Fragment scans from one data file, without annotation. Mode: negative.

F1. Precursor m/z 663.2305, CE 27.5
<data>
<pt mz="59.0126" h="7"/>
<pt mz="91.0542" h="21"/>
<pt mz="109.0283" h="6"/>
<pt mz="121.0285" h="10"/>
<pt mz="133.0281" h="7"/>
<pt mz="134.0364" h="12"/>
<pt mz="135.0442" h="100"/>
<pt mz="149.0598" h="17"/>
<pt mz="161.0236" h="91"/>
<pt mz="177.0913" h="69"/>
<pt mz="189.0915" h="9"/>
<pt mz="203.0723" h="8"/>
<pt mz="203.1072" h="63"/>
<pt mz="221.0809" h="16"/>
<pt mz="319.1291" h="9"/>
<pt mz="321.1134" h="22"/>
<pt mz="339.1230" h="75"/>
<pt mz="339.1603" h="43"/>
<pt mz="340.1264" h="7"/>
<pt mz="501.1710" h="91"/>
<pt mz="502.1760" h="14"/>
<pt mz="587.2504" h="6"/>
</data>

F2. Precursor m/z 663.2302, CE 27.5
<data>
<pt mz="57.0333" h="56"/>
<pt mz="59.0125" h="33"/>
<pt mz="71.0126" h="22"/>
<pt mz="85.0283" h="8"/>
<pt mz="89.0232" h="11"/>
<pt mz="99.0440" h="37"/>
<pt mz="101.0233" h="23"/>
<pt mz="113.0233" h="10"/>
<pt mz="119.0340" h="5"/>
<pt mz="121.0283" h="6"/>
<pt mz="125.0234" h="28"/>
<pt mz="135.0438" h="5"/>
<pt mz="136.0157" h="46"/>
<pt mz="137.0237" h="6"/>
<pt mz="151.0393" h="61"/>
<pt mz="163.0393" h="8"/>
<pt mz="173.0449" h="9"/>
<pt mz="191.0553" h="8"/>
<pt mz="319.1306" h="8"/>
<pt mz="342.1111" h="20"/>
<pt mz="357.1343" h="100"/>
<pt mz="358.1381" h="10"/>
</data>

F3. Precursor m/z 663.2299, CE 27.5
<data>
<pt mz="57.0333" h="47"/>
<pt mz="59.0125" h="9"/>
<pt mz="71.0126" h="5"/>
<pt mz="99.0440" h="26"/>
<pt mz="101.0233" h="11"/>
<pt mz="121.0286" h="4"/>
<pt mz="122.0601" h="5"/>
<pt mz="125.0235" h="19"/>
<pt mz="136.0157" h="60"/>
<pt mz="136.0758" h="3"/>
<pt mz="151.0392" h="83"/>
<pt mz="229.0975" h="7"/>
<pt mz="273.1245" h="8"/>
<pt mz="317.1146" h="7"/>
<pt mz="319.1299" h="11"/>
<pt mz="335.1249" h="37"/>
<pt mz="342.1106" h="5"/>
<pt mz="357.1343" h="100"/>
<pt mz="358.1375" h="10"/>
<pt mz="501.1760" h="5"/>
<pt mz="587.2491" h="5"/>
<pt mz="631.2399" h="6"/>
</data>

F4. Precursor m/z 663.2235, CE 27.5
<data>
<pt mz="59.0124" h="8"/>
<pt mz="71.0125" h="7"/>
<pt mz="89.0231" h="6"/>
<pt mz="107.0491" h="9"/>
<pt mz="109.0284" h="28"/>
<pt mz="123.0441" h="62"/>
<pt mz="135.0441" h="13"/>
<pt mz="165.0551" h="6"/>
<pt mz="175.0756" h="47"/>
<pt mz="193.0863" h="32"/>
<pt mz="217.0864" h="7"/>
<pt mz="227.0708" h="20"/>
<pt mz="241.0502" h="26"/>
<pt mz="265.2171" h="15"/>
<pt mz="293.0452" h="7"/>
<pt mz="357.0775" h="15"/>
<pt mz="359.0924" h="100"/>
<pt mz="360.0973" h="11"/>
<pt mz="397.1338" h="10"/>
<pt mz="469.1291" h="54"/>
<pt mz="470.1324" h="9"/>
<pt mz="663.2223" h="19"/>
</data>

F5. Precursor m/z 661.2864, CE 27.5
<data>
<pt mz="59.0126" h="12"/>
<pt mz="67.0176" h="9"/>
<pt mz="71.0126" h="7"/>
<pt mz="81.0334" h="3"/>
<pt mz="85.0282" h="13"/>
<pt mz="87.0074" h="11"/>
<pt mz="93.0333" h="61"/>
<pt mz="109.0286" h="4"/>
<pt mz="111.0441" h="7"/>
<pt mz="134.0364" h="16"/>
<pt mz="135.0442" h="23"/>
<pt mz="136.0157" h="11"/>
<pt mz="137.0235" h="22"/>
<pt mz="155.0340" h="6"/>
<pt mz="173.0447" h="55"/>
<pt mz="191.0555" h="100"/>
<pt mz="233.0663" h="9"/>
<pt mz="291.1964" h="18"/>
<pt mz="425.2334" h="6"/>
<pt mz="451.2129" h="3"/>
<pt mz="487.2342" h="21"/>
<pt mz="661.2900" h="28"/>
</data>

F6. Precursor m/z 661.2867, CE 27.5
<data>
<pt mz="67.0177" h="3"/>
<pt mz="85.0282" h="10"/>
<pt mz="87.0075" h="3"/>
<pt mz="93.0334" h="17"/>
<pt mz="111.0440" h="4"/>
<pt mz="133.0286" h="13"/>
<pt mz="134.0365" h="4"/>
<pt mz="135.0442" h="39"/>
<pt mz="137.0235" h="4"/>
<pt mz="161.0236" h="17"/>
<pt mz="173.0448" h="24"/>
<pt mz="177.0184" h="4"/>
<pt mz="178.0268" h="5"/>
<pt mz="179.0342" h="10"/>
<pt mz="191.0554" h="100"/>
<pt mz="309.2072" h="5"/>
<pt mz="351.0717" h="5"/>
<pt mz="425.2338" h="6"/>
<pt mz="443.2444" h="10"/>
<pt mz="469.2234" h="15"/>
<pt mz="487.2328" h="4"/>
<pt mz="661.2878" h="9"/>
</data>

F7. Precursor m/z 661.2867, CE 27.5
<data>
<pt mz="85.0283" h="12"/>
<pt mz="87.0075" h="3"/>
<pt mz="93.0333" h="7"/>
<pt mz="173.0449" h="6"/>
<pt mz="191.0555" h="100"/>
<pt mz="192.0592" h="4"/>
<pt mz="197.0599" h="3"/>
<pt mz="199.0394" h="5"/>
<pt mz="200.0473" h="3"/>
<pt mz="209.0604" h="6"/>
<pt mz="253.1228" h="4"/>
<pt mz="269.1193" h="3"/>
<pt mz="271.1332" h="3"/>
<pt mz="297.1130" h="4"/>
<pt mz="407.2225" h="16"/>
<pt mz="425.2340" h="9"/>
<pt mz="443.2441" h="6"/>
<pt mz="451.2124" h="33"/>
<pt mz="452.2157" h="5"/>
<pt mz="469.2234" h="21"/>
<pt mz="470.2289" h="3"/>
<pt mz="661.2889" h="3"/>
</data>

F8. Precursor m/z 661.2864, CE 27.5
<data>
<pt mz="67.0176" h="5"/>
<pt mz="85.0283" h="7"/>
<pt mz="87.0075" h="7"/>
<pt mz="93.0333" h="37"/>
<pt mz="111.0440" h="6"/>
<pt mz="133.0285" h="8"/>
<pt mz="134.0368" h="6"/>
<pt mz="135.0441" h="67"/>
<pt mz="151.0391" h="7"/>
<pt mz="161.0236" h="7"/>
<pt mz="173.0447" h="34"/>
<pt mz="179.0344" h="16"/>
<pt mz="191.0554" h="100"/>
<pt mz="307.0823" h="4"/>
<pt mz="308.0902" h="9"/>
<pt mz="351.0720" h="9"/>
<pt mz="352.0789" h="9"/>
<pt mz="353.0869" h="4"/>
<pt mz="425.2327" h="4"/>
<pt mz="443.2437" h="7"/>
<pt mz="469.2234" h="20"/>
<pt mz="661.2861" h="26"/>
</data>

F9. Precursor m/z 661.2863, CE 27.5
<data>
<pt mz="67.0177" h="6"/>
<pt mz="85.0282" h="8"/>
<pt mz="87.0075" h="8"/>
<pt mz="93.0333" h="34"/>
<pt mz="111.0438" h="5"/>
<pt mz="124.0154" h="5"/>
<pt mz="133.0286" h="11"/>
<pt mz="134.0361" h="7"/>
<pt mz="135.0441" h="71"/>
<pt mz="151.0392" h="6"/>
<pt mz="161.0237" h="6"/>
<pt mz="173.0447" h="32"/>
<pt mz="179.0340" h="19"/>
<pt mz="191.0554" h="100"/>
<pt mz="308.0897" h="11"/>
<pt mz="351.0716" h="10"/>
<pt mz="352.0791" h="10"/>
<pt mz="353.0872" h="4"/>
<pt mz="425.2336" h="4"/>
<pt mz="443.2430" h="5"/>
<pt mz="469.2230" h="19"/>
<pt mz="661.2860" h="30"/>
</data>

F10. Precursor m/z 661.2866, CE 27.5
<data>
<pt mz="85.0283" h="8"/>
<pt mz="87.0075" h="2"/>
<pt mz="93.0334" h="13"/>
<pt mz="111.0440" h="3"/>
<pt mz="127.0390" h="2"/>
<pt mz="133.0287" h="10"/>
<pt mz="134.0368" h="4"/>
<pt mz="135.0442" h="26"/>
<pt mz="137.0234" h="2"/>
<pt mz="161.0236" h="17"/>
<pt mz="173.0447" h="18"/>
<pt mz="177.0190" h="3"/>
<pt mz="178.0263" h="3"/>
<pt mz="179.0343" h="8"/>
<pt mz="191.0554" h="100"/>
<pt mz="309.2073" h="4"/>
<pt mz="351.0716" h="4"/>
<pt mz="425.2333" h="6"/>
<pt mz="443.2438" h="8"/>
<pt mz="469.2231" h="18"/>
<pt mz="470.2267" h="2"/>
<pt mz="661.2869" h="10"/>
</data>

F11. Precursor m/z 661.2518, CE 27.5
<data>
<pt mz="59.0125" h="25"/>
<pt mz="71.0125" h="13"/>
<pt mz="85.0283" h="6"/>
<pt mz="96.9590" h="10"/>
<pt mz="101.0232" h="8"/>
<pt mz="122.0601" h="7"/>
<pt mz="124.0391" h="7"/>
<pt mz="136.0394" h="9"/>
<pt mz="191.0556" h="14"/>
<pt mz="430.1385" h="14"/>
<pt mz="445.1653" h="19"/>
<pt mz="455.2296" h="8"/>
<pt mz="477.1529" h="16"/>
<pt mz="539.1949" h="7"/>
<pt mz="567.2258" h="10"/>
<pt mz="585.2350" h="100"/>
<pt mz="586.2381" h="18"/>
<pt mz="617.2617" h="83"/>
<pt mz="618.2655" h="15"/>
<pt mz="629.2249" h="67"/>
<pt mz="630.2339" h="14"/>
<pt mz="661.2517" h="85"/>
</data>

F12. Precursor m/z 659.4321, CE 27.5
<data>
<pt mz="59.0125" h="100"/>
<pt mz="78.9577" h="5"/>
</data>

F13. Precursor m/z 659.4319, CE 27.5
<data>
<pt mz="59.0125" h="100"/>
<pt mz="78.9578" h="4"/>
<pt mz="152.9954" h="2"/>
<pt mz="279.2335" h="2"/>
</data>

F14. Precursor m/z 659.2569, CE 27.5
<data>
<pt mz="59.0125" h="100"/>
<pt mz="71.0126" h="50"/>
<pt mz="73.0282" h="36"/>
<pt mz="83.0125" h="13"/>
<pt mz="85.0282" h="13"/>
<pt mz="89.0233" h="23"/>
<pt mz="93.0335" h="5"/>
<pt mz="95.0127" h="4"/>
<pt mz="96.9591" h="4"/>
<pt mz="101.0233" h="39"/>
<pt mz="109.0286" h="5"/>
<pt mz="113.0233" h="22"/>
<pt mz="119.0337" h="10"/>
<pt mz="135.0443" h="6"/>
<pt mz="137.0234" h="5"/>
<pt mz="161.0444" h="11"/>
<pt mz="179.0558" h="4"/>
<pt mz="187.1486" h="9"/>
<pt mz="191.0555" h="16"/>
<pt mz="231.1376" h="7"/>
<pt mz="453.2132" h="56"/>
<pt mz="454.2145" h="6"/>
</data>

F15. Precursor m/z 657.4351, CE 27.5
<data>
<pt mz="93.0334" h="3"/>
<pt mz="125.0962" h="3"/>
<pt mz="171.1017" h="3"/>
<pt mz="191.0552" h="4"/>
<pt mz="233.1158" h="2"/>
<pt mz="262.1188" h="8"/>
<pt mz="291.1964" h="4"/>
<pt mz="293.2122" h="39"/>
<pt mz="294.2142" h="4"/>
<pt mz="311.2227" h="60"/>
<pt mz="312.2251" h="5"/>
<pt mz="313.1795" h="4"/>
<pt mz="315.1945" h="11"/>
<pt mz="323.2228" h="6"/>
<pt mz="333.2047" h="100"/>
<pt mz="334.2086" h="9"/>
<pt mz="657.4373" h="7"/>
</data>

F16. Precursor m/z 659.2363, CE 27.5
<data>
<pt mz="59.0123" h="3"/>
<pt mz="64.0331" h="2"/>
<pt mz="73.0283" h="2"/>
<pt mz="78.9577" h="6"/>
<pt mz="152.9949" h="4"/>
<pt mz="279.2329" h="2"/>
<pt mz="441.1942" h="2"/>
<pt mz="465.1956" h="2"/>
<pt mz="469.2243" h="4"/>
<pt mz="479.2083" h="2"/>
<pt mz="496.1776" h="6"/>
<pt mz="509.1843" h="4"/>
<pt mz="512.1677" h="14"/>
<pt mz="513.1748" h="3"/>
<pt mz="528.1649" h="6"/>
<pt mz="536.1679" h="4"/>
<pt mz="551.1965" h="3"/>
<pt mz="555.1896" h="10"/>
<pt mz="556.1877" h="3"/>
<pt mz="585.1931" h="4"/>
<pt mz="627.2051" h="7"/>
<pt mz="659.2359" h="100"/>
</data>

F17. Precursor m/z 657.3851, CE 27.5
<data>
<pt mz="59.0125" h="12"/>
<pt mz="122.0601" h="8"/>
<pt mz="135.0439" h="5"/>
<pt mz="136.0520" h="39"/>
<pt mz="136.0757" h="12"/>
<pt mz="148.0520" h="9"/>
<pt mz="149.0598" h="8"/>
<pt mz="163.0756" h="9"/>
<pt mz="164.0833" h="5"/>
<pt mz="165.0911" h="17"/>
<pt mz="214.1232" h="12"/>
<pt mz="241.0983" h="8"/>
<pt mz="242.1057" h="17"/>
<pt mz="257.1294" h="88"/>
<pt mz="258.1324" h="8"/>
<pt mz="301.1193" h="100"/>
<pt mz="302.1224" h="9"/>
<pt mz="329.2334" h="8"/>
<pt mz="355.1299" h="7"/>
<pt mz="449.3266" h="14"/>
<pt mz="495.3329" h="27"/>
<pt mz="657.3857" h="87"/>
</data>

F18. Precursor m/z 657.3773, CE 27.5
<data>
<pt mz="59.0124" h="3"/>
<pt mz="97.0283" h="11"/>
<pt mz="135.0443" h="7"/>
<pt mz="151.1117" h="4"/>
<pt mz="171.1018" h="2"/>
<pt mz="211.1334" h="3"/>
<pt mz="221.1173" h="3"/>
<pt mz="247.2073" h="7"/>
<pt mz="278.0929" h="7"/>
<pt mz="279.0927" h="4"/>
<pt mz="291.1965" h="88"/>
<pt mz="292.1994" h="7"/>
<pt mz="309.2070" h="100"/>
<pt mz="310.2107" h="8"/>
<pt mz="325.1068" h="4"/>
<pt mz="347.0878" h="3"/>
<pt mz="347.1551" h="31"/>
<pt mz="348.1587" h="3"/>
<pt mz="570.2844" h="3"/>
<pt mz="588.2986" h="8"/>
<pt mz="639.3615" h="4"/>
<pt mz="657.3698" h="6"/>
</data>

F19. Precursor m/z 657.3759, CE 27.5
<data>
<pt mz="59.0125" h="3"/>
<pt mz="69.0332" h="2"/>
<pt mz="119.0856" h="9"/>
<pt mz="125.0962" h="5"/>
<pt mz="137.0962" h="15"/>
<pt mz="171.1019" h="42"/>
<pt mz="185.1180" h="9"/>
<pt mz="201.1128" h="3"/>
<pt mz="207.0999" h="5"/>
<pt mz="213.1127" h="3"/>
<pt mz="223.0732" h="4"/>
<pt mz="273.1856" h="5"/>
<pt mz="291.1967" h="15"/>
<pt mz="292.1997" h="2"/>
<pt mz="309.2071" h="100"/>
<pt mz="310.2105" h="8"/>
<pt mz="313.1786" h="3"/>
<pt mz="381.1588" h="3"/>
<pt mz="501.2537" h="7"/>
<pt mz="515.2701" h="2"/>
<pt mz="621.3466" h="10"/>
<pt mz="639.3500" h="4"/>
</data>

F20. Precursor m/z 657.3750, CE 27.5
<data>
<pt mz="71.0125" h="9"/>
<pt mz="141.0912" h="4"/>
<pt mz="209.0580" h="15"/>
<pt mz="225.0535" h="5"/>
<pt mz="237.0536" h="5"/>
<pt mz="238.0608" h="54"/>
<pt mz="239.0686" h="49"/>
<pt mz="257.0705" h="4"/>
<pt mz="270.0508" h="7"/>
<pt mz="309.2071" h="34"/>
<pt mz="310.0715" h="5"/>
<pt mz="331.1872" h="4"/>
<pt mz="333.1008" h="4"/>
<pt mz="347.1627" h="100"/>
<pt mz="348.1658" h="10"/>
<pt mz="439.1627" h="4"/>
<pt mz="461.1850" h="5"/>
<pt mz="479.1956" h="12"/>
<pt mz="547.2582" h="5"/>
<pt mz="548.2664" h="88"/>
<pt mz="549.2695" h="13"/>
<pt mz="657.3685" h="27"/>
</data>

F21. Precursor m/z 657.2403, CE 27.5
<data>
<pt mz="59.0125" h="100"/>
<pt mz="71.0126" h="3"/>
<pt mz="85.0282" h="2"/>
<pt mz="96.9589" h="3"/>
<pt mz="135.0438" h="4"/>
<pt mz="137.0231" h="4"/>
<pt mz="161.0234" h="5"/>
<pt mz="165.0183" h="29"/>
<pt mz="176.0474" h="3"/>
<pt mz="179.0343" h="22"/>
<pt mz="180.0419" h="25"/>
<pt mz="191.0551" h="10"/>
<pt mz="194.0578" h="11"/>
<pt mz="195.0655" h="43"/>
<pt mz="209.0815" h="25"/>
<pt mz="210.0526" h="5"/>
<pt mz="225.0764" h="78"/>
<pt mz="226.0797" h="5"/>
<pt mz="372.1210" h="5"/>
<pt mz="387.1447" h="35"/>
<pt mz="388.1479" h="4"/>
<pt mz="435.1666" h="15"/>
</data>

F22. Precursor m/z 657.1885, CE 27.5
<data>
<pt mz="71.0125" h="3"/>
<pt mz="85.0283" h="3"/>
<pt mz="108.0205" h="81"/>
<pt mz="109.0285" h="31"/>
<pt mz="135.0078" h="2"/>
<pt mz="151.0389" h="3"/>
<pt mz="152.0106" h="81"/>
<pt mz="153.0185" h="40"/>
<pt mz="163.0389" h="2"/>
<pt mz="165.0183" h="3"/>
<pt mz="315.0722" h="100"/>
<pt mz="316.0757" h="5"/>
</data>

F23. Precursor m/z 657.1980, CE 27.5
<data>
<pt mz="59.0125" h="71"/>
<pt mz="67.0176" h="19"/>
<pt mz="71.0125" h="20"/>
<pt mz="109.0284" h="71"/>
<pt mz="135.0442" h="100"/>
<pt mz="135.0806" h="26"/>
<pt mz="137.0234" h="27"/>
<pt mz="153.0184" h="66"/>
<pt mz="153.0546" h="19"/>
<pt mz="191.0553" h="27"/>
<pt mz="209.1176" h="62"/>
<pt mz="211.1336" h="45"/>
<pt mz="227.0709" h="29"/>
<pt mz="257.0450" h="19"/>
<pt mz="275.0555" h="37"/>
<pt mz="283.0610" h="22"/>
<pt mz="375.0872" h="24"/>
<pt mz="393.0976" h="53"/>
<pt mz="485.1235" h="19"/>
<pt mz="503.1348" h="71"/>
<pt mz="547.1614" h="28"/>
<pt mz="657.1943" h="26"/>
</data>

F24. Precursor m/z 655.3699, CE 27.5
<data>
<pt mz="59.0124" h="4"/>
<pt mz="69.8870" h="4"/>
<pt mz="109.0283" h="2"/>
<pt mz="121.0647" h="2"/>
<pt mz="135.0442" h="4"/>
<pt mz="136.0519" h="45"/>
<pt mz="137.0232" h="2"/>
<pt mz="149.0598" h="8"/>
<pt mz="150.0680" h="4"/>
<pt mz="162.0677" h="3"/>
<pt mz="164.0835" h="7"/>
<pt mz="165.0911" h="21"/>
<pt mz="327.2178" h="9"/>
<pt mz="429.2996" h="2"/>
<pt mz="432.2873" h="3"/>
<pt mz="447.3114" h="20"/>
<pt mz="448.3152" h="2"/>
<pt mz="475.3063" h="4"/>
<pt mz="492.3103" h="3"/>
<pt mz="493.3167" h="30"/>
<pt mz="494.3210" h="4"/>
<pt mz="655.3698" h="100"/>
</data>

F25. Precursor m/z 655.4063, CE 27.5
<data>
<pt mz="59.0125" h="27"/>
<pt mz="71.0126" h="6"/>
<pt mz="85.0283" h="4"/>
<pt mz="101.0231" h="4"/>
<pt mz="109.0283" h="3"/>
<pt mz="121.0285" h="7"/>
<pt mz="123.0441" h="11"/>
<pt mz="135.0440" h="10"/>
<pt mz="136.0521" h="10"/>
<pt mz="151.0755" h="13"/>
<pt mz="191.0551" h="3"/>
<pt mz="209.1177" h="18"/>
<pt mz="273.0421" h="4"/>
<pt mz="391.0819" h="5"/>
<pt mz="433.3321" h="24"/>
<pt mz="434.3361" h="3"/>
<pt mz="451.3429" h="6"/>
<pt mz="501.1199" h="6"/>
<pt mz="595.3848" h="15"/>
<pt mz="613.3947" h="19"/>
<pt mz="614.3986" h="3"/>
<pt mz="655.4064" h="100"/>
</data>

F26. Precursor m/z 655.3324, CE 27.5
<data>
<pt mz="59.0125" h="100"/>
<pt mz="61.9870" h="3"/>
<pt mz="69.0333" h="4"/>
<pt mz="71.0127" h="4"/>
<pt mz="78.9579" h="7"/>
<pt mz="89.0230" h="5"/>
<pt mz="97.0284" h="9"/>
<pt mz="97.0649" h="4"/>
<pt mz="101.0232" h="4"/>
<pt mz="131.1400" h="3"/>
<pt mz="135.0448" h="6"/>
<pt mz="141.0162" h="70"/>
<pt mz="142.0504" h="3"/>
<pt mz="171.1018" h="3"/>
<pt mz="183.9395" h="3"/>
<pt mz="255.2326" h="6"/>
<pt mz="275.0622" h="7"/>
<pt mz="349.9244" h="4"/>
<pt mz="379.4627" h="3"/>
<pt mz="391.1996" h="4"/>
<pt mz="535.2758" h="11"/>
<pt mz="536.2749" h="6"/>
</data>

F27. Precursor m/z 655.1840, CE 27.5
<data>
<pt mz="59.0125" h="15"/>
<pt mz="71.0126" h="7"/>
<pt mz="96.9589" h="100"/>
<pt mz="109.0284" h="30"/>
<pt mz="123.0441" h="32"/>
<pt mz="135.0444" h="18"/>
<pt mz="135.0803" h="7"/>
<pt mz="137.0235" h="25"/>
<pt mz="151.0391" h="17"/>
<pt mz="153.0186" h="25"/>
<pt mz="209.1178" h="16"/>
<pt mz="227.0708" h="12"/>
<pt mz="273.0398" h="8"/>
<pt mz="275.0560" h="10"/>
<pt mz="283.0601" h="7"/>
<pt mz="347.0924" h="7"/>
<pt mz="393.0978" h="15"/>
<pt mz="501.1187" h="10"/>
<pt mz="503.1354" h="24"/>
<pt mz="545.1447" h="9"/>
<pt mz="637.3243" h="10"/>
<pt mz="655.1805" h="14"/>
</data>

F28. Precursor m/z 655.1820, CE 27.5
<data>
<pt mz="67.0177" h="13"/>
<pt mz="91.0540" h="9"/>
<pt mz="109.0284" h="34"/>
<pt mz="135.0080" h="10"/>
<pt mz="135.0442" h="71"/>
<pt mz="137.0235" h="100"/>
<pt mz="153.0548" h="17"/>
<pt mz="159.0439" h="8"/>
<pt mz="177.0553" h="9"/>
<pt mz="187.0391" h="8"/>
<pt mz="211.0394" h="14"/>
<pt mz="225.0549" h="7"/>
<pt mz="227.0713" h="18"/>
<pt mz="229.0502" h="10"/>
<pt mz="273.0406" h="33"/>
<pt mz="347.0930" h="27"/>
<pt mz="391.0823" h="46"/>
<pt mz="392.0876" h="9"/>
<pt mz="501.1190" h="91"/>
<pt mz="502.1238" h="17"/>
<pt mz="637.1655" h="7"/>
<pt mz="655.1825" h="25"/>
</data>

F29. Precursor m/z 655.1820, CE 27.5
<data>
<pt mz="93.0333" h="7"/>
<pt mz="109.0283" h="30"/>
<pt mz="121.0284" h="100"/>
<pt mz="135.0079" h="5"/>
<pt mz="135.0441" h="14"/>
<pt mz="137.0234" h="69"/>
<pt mz="159.0444" h="7"/>
<pt mz="207.1020" h="5"/>
<pt mz="211.0396" h="8"/>
<pt mz="211.1334" h="10"/>
<pt mz="225.0553" h="11"/>
<pt mz="227.0708" h="9"/>
<pt mz="229.0501" h="7"/>
<pt mz="273.0406" h="9"/>
<pt mz="303.1021" h="7"/>
<pt mz="345.0772" h="7"/>
<pt mz="347.0925" h="28"/>
<pt mz="391.0820" h="38"/>
<pt mz="392.0878" h="7"/>
<pt mz="501.1191" h="99"/>
<pt mz="502.1224" h="13"/>
<pt mz="623.1548" h="23"/>
</data>

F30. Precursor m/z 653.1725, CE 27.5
<data>
<pt mz="59.0125" h="9"/>
<pt mz="71.0125" h="4"/>
<pt mz="89.0232" h="2"/>
<pt mz="91.0177" h="11"/>
<pt mz="93.0333" h="2"/>
<pt mz="101.0229" h="3"/>
<pt mz="108.0205" h="16"/>
<pt mz="109.0286" h="7"/>
<pt mz="113.0232" h="2"/>
<pt mz="116.9278" h="4"/>
<pt mz="123.0078" h="5"/>
<pt mz="135.0078" h="12"/>
<pt mz="137.0234" h="5"/>
<pt mz="152.0106" h="15"/>
<pt mz="153.0182" h="6"/>
<pt mz="179.0339" h="2"/>
<pt mz="191.0556" h="6"/>
<pt mz="243.0660" h="100"/>
<pt mz="244.0693" h="8"/>
<pt mz="299.0192" h="3"/>
<pt mz="405.1191" h="31"/>
<pt mz="406.1228" h="4"/>
</data>

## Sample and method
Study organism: Morus alba
MS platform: Q Exactive
Dataset: Reference metabolome of Morus alba, several tissues, redundant spectra removed
